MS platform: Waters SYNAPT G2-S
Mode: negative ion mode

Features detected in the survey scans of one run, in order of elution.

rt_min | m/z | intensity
1.77 | 305.043 | 3.4e3
1.77 | 425.072 | 3.4e3
1.77 | 466.057 | 3.1e3
1.77 | 435.021 | 2.7e3
1.77 | 377.106 | 2.2e3
1.77 | 218.012 | 2.1e3
1.77 | 273.108 | 1.8e3
1.77 | 373.112 | 1.7e3
1.77 | 393.047 | 1.7e3
1.77 | 222.973 | 1.6e3
1.77 | 349.111 | 1.5e3
1.77 | 241.046 | 1.3e3
1.77 | 261.055 | 1.3e3
1.77 | 262.038 | 1.3e3
1.79 | 162.023 | 4.9e3
1.79 | 232.027 | 2.9e3
1.79 | 563.156 | 2.3e3
1.79 | 383.101 | 2.1e3
1.79 | 504.132 | 2.0e3
1.79 | 323.133 | 1.9e3
1.79 | 364.104 | 1.6e3
1.79 | 225.040 | 1.4e3
1.79 | 195.031 | 1.4e3
1.79 | 275.070 | 1.4e3
1.79 | 341.146 | 1.3e3
1.79 | 437.036 | 1.2e3
1.79 | 343.112 | 9.6e2
1.79 | 200.092 | 8.2e2
1.79 | 466.095 | 7.0e2
1.79 | 431.115 | 6.2e2
1.79 | 258.098 | 4.3e2
1.80 | 329.085 | 4.7e3
1.80 | 304.012 | 4.2e3
1.80 | 101.024 | 4.0e3
1.80 | 172.061 | 3.7e3
1.80 | 337.027 | 3.3e3
1.80 | 266.070 | 2.9e3
1.80 | 403.123 | 2.2e3
1.80 | 175.061 | 2.1e3
1.80 | 330.082 | 2.1e3
1.80 | 350.054 | 1.9e3
1.80 | 297.059 | 1.9e3
1.80 | 244.028 | 1.7e3
1.80 | 184.061 | 1.5e3
1.80 | 429.101 | 1.4e3
1.80 | 343.102 | 1.3e3
1.80 | 178.984 | 1.3e3
1.80 | 292.084 | 1.3e3
1.80 | 147.012 | 1.1e3
1.80 | 196.061 | 1.1e3
1.80 | 211.027 | 1.1e3
1.80 | 487.146 | 9.5e2
1.80 | 321.116 | 5.7e2
1.82 | 241.000 | 5.1e3
1.82 | 328.066 | 4.8e3
1.82 | 509.058 | 4.3e3
1.82 | 379.067 | 4.3e3
1.82 | 325.095 | 4.1e3
1.82 | 165.055 | 3.2e3
1.82 | 124.040 | 2.6e3
1.82 | 333.027 | 2.1e3
1.82 | 227.056 | 2.1e3
1.82 | 288.017 | 2.0e3
1.82 | 246.043 | 1.9e3
1.82 | 193.035 | 1.9e3
1.82 | 409.078 | 1.8e3
1.82 | 159.032 | 1.7e3
1.82 | 301.139 | 1.7e3
1.82 | 236.059 | 1.2e3
1.82 | 305.086 | 1.1e3
1.82 | 443.116 | 9.2e2
1.82 | 291.108 | 8.2e2
1.82 | 154.051 | 6.5e2
1.82 | 393.137 | 4.9e2
1.84 | 109.029 | 5.1e3
1.84 | 262.986 | 4.5e3
1.84 | 131.035 | 3.5e3
1.84 | 359.096 | 3.1e3
1.84 | 373.075 | 2.9e3
1.84 | 389.070 | 2.8e3
1.84 | 371.093 | 2.7e3
1.84 | 322.095 | 2.6e3
1.84 | 399.091 | 2.5e3
1.84 | 241.034 | 2.3e3
1.84 | 327.070 | 2.1e3
1.84 | 275.112 | 2.0e3
1.84 | 226.071 | 2.0e3
1.84 | 277.118 | 1.7e3
1.84 | 437.072 | 1.0e3
1.84 | 361.107 | 9.6e2
1.84 | 289.002 | 6.3e2
1.87 | 291.017 | 4.0e3
1.87 | 176.037 | 3.8e3
1.87 | 194.045 | 3.6e3
1.87 | 128.035 | 3.5e3
1.87 | 449.036 | 2.8e3
1.87 | 264.090 | 2.5e3
1.87 | 335.043 | 2.2e3
1.87 | 282.989 | 1.7e3
1.87 | 272.023 | 1.4e3
1.87 | 321.063 | 1.2e3
1.87 | 290.068 | 6.4e2
1.88 | 214.965 | 4.7e3
1.88 | 266.066 | 4.2e3
1.88 | 238.968 | 3.5e3
1.88 | 332.042 | 3.2e3
1.88 | 355.149 | 1.2e3
1.90 | 484.979 | 5.2e3
1.90 | 303.016 | 2.8e3
1.90 | 283.986 | 2.8e3
1.90 | 500.953 | 2.5e3
1.90 | 149.024 | 1.8e3
1.90 | 225.076 | 1.3e3
1.90 | 248.971 | 6.1e2
1.92 | 407.062 | 2.7e3
1.92 | 227.103 | 2.3e3
1.92 | 226.017 | 1.9e3
1.92 | 347.133 | 1.2e3
1.92 | 294.100 | 1.1e3
1.92 | 545.057 | 8.6e2
1.92 | 234.993 | 7.6e2
1.92 | 471.061 | 5.3e2
1.93 | 274.038 | 5.0e3
1.93 | 275.022 | 4.8e3
1.93 | 308.116 | 4.5e3
1.93 | 415.085 | 4.0e3
1.93 | 124.040 | 2.3e3
1.93 | 639.115 | 1.7e3
1.93 | 267.097 | 1.7e3
1.93 | 202.108 | 1.1e3
1.93 | 529.061 | 8.8e2
1.93 | 433.132 | 8.5e2
1.93 | 421.041 | 6.9e2
1.93 | 316.047 | 6.4e2
1.95 | 162.056 | 5.0e3
1.95 | 206.046 | 4.0e3
1.95 | 262.986 | 2.7e3
1.95 | 682.110 | 2.0e3
1.95 | 284.124 | 1.9e3
1.95 | 280.085 | 1.8e3
1.95 | 382.055 | 5.5e2
1.95 | 190.050 | 4.5e2
1.97 | 249.007 | 3.9e3
1.97 | 309.009 | 2.6e3
1.97 | 176.986 | 2.6e3
1.97 | 442.968 | 1.7e3
1.97 | 593.108 | 7.8e2
1.99 | 593.146 | 4.9e3
1.99 | 584.102 | 4.5e3
1.99 | 284.026 | 4.2e3
1.99 | 330.031 | 3.2e3
1.99 | 609.140 | 2.6e3
1.99 | 619.131 | 2.1e3
1.99 | 215.001 | 1.8e3
1.99 | 333.117 | 1.6e3
1.99 | 417.100 | 1.5e3
1.99 | 389.143 | 1.5e3
1.99 | 389.087 | 1.3e3
1.99 | 198.077 | 8.9e2
1.99 | 316.150 | 6.5e2
2.00 | 355.065 | 5.1e3
2.00 | 244.975 | 4.7e3
2.00 | 148.041 | 4.5e3
2.00 | 300.017 | 3.2e3
2.00 | 429.100 | 2.9e3
2.00 | 419.190 | 2.7e3
2.00 | 543.040 | 2.3e3
2.00 | 335.133 | 2.3e3
2.00 | 193.035 | 2.1e3
2.00 | 165.019 | 2.1e3
2.00 | 209.030 | 1.4e3
2.00 | 128.035 | 1.4e3
2.00 | 277.001 | 1.4e3
2.00 | 276.091 | 1.2e3
2.00 | 152.043 | 1.2e3
2.00 | 649.145 | 8.9e2
2.00 | 254.981 | 8.6e2
2.00 | 348.111 | 8.2e2
2.00 | 272.991 | 6.3e2
2.00 | 241.070 | 5.7e2
2.00 | 395.094 | 5.2e2
2.00 | 302.069 | 5.2e2
2.02 | 380.060 | 4.6e3
2.02 | 234.974 | 3.5e3
2.02 | 200.986 | 3.2e3
2.02 | 343.100 | 2.7e3
2.02 | 417.173 | 2.3e3
2.02 | 121.029 | 1.9e3
2.02 | 162.023 | 1.6e3
2.02 | 150.056 | 1.5e3
2.02 | 161.024 | 1.0e3
2.02 | 448.093 | 9.5e2
2.02 | 136.041 | 9.0e2
2.02 | 215.092 | 7.9e2
2.02 | 369.026 | 6.9e2
2.02 | 715.222 | 6.3e2
2.02 | 392.135 | 5.6e2
2.05 | 222.077 | 4.1e3
2.05 | 389.179 | 3.8e3
2.05 | 191.019 | 3.2e3
